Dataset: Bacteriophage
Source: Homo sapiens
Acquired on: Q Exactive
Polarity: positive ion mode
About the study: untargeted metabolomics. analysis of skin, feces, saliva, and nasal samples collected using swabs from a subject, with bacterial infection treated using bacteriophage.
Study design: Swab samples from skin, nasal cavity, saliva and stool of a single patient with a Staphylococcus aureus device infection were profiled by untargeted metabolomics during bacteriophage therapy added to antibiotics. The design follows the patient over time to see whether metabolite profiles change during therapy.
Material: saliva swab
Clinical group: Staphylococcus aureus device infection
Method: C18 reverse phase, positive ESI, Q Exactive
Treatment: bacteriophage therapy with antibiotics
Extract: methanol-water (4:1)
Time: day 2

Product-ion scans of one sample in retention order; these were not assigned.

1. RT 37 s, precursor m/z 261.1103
70.0654	15
84.0446	15
86.0966	15
98.0603	5
99.8954	5
128.1052	6
132.1021	9
137.0597	11
141.0376	6
197.1288	17
243.1345	10
261.1083	100

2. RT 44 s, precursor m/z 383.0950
70.0655	5
71.0980	7
132.0973	6
164.9210	13
185.0426	18
193.2209	6
221.0419	14
245.0609	7
308.6823	6
322.7608	6
383.0948	100

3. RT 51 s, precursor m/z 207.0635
57.9356	9
65.9382	9
70.0788	11
73.8906	11
83.9177	10
84.0813	12
103.0679	11
149.0961	24
161.0595	16
180.9358	10
207.0630	100

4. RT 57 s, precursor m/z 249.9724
82.0655	4
122.0604	4
123.0680	13
138.0551	12
169.0500	9
186.0556	7
218.0818	12
249.9727	100

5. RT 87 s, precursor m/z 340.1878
50.9942	5
70.0655	9
103.0082	8
169.9858	6
219.7807	7
223.1085	11
244.9430	7
253.1517	8
296.1986	11
340.1857	100

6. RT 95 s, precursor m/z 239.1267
89.0597	20
97.9925	6
105.0339	6
133.0846	6
184.0242	6
212.1927	7
221.1160	6
232.1747	6
239.1254	100

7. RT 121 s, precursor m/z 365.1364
70.0655	5
347.1683	46
365.1360	100

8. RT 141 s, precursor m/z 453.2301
70.0655	15
191.2086	2
435.2198	59
453.2311	100

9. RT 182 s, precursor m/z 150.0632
96.0523	2
105.0334	21
106.0366	73
150.0629	100

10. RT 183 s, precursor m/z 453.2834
70.0655	7
79.0315	4
84.8968	4
87.0442	4
132.8593	4
435.2755	12
453.2818	100

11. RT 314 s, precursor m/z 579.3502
57.0704	8
71.0856	7
89.0600	9
95.0488	9
95.0857	8
129.9281	6
296.7884	6
335.2190	11
381.3139	12
579.3488	100

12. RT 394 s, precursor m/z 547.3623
77.0798	5
79.9186	6
89.0599	10
95.0854	9
125.0963	7
211.0942	13
215.1287	9
294.2003	7
547.3601	100

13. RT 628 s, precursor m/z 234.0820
64.0797	3
81.1046	4
84.9601	8
193.9302	12
210.9502	16
211.9412	10
228.9618	10
234.0820	100

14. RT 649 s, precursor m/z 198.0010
151.3040	4
156.9746	5
174.9853	100
198.0010	49
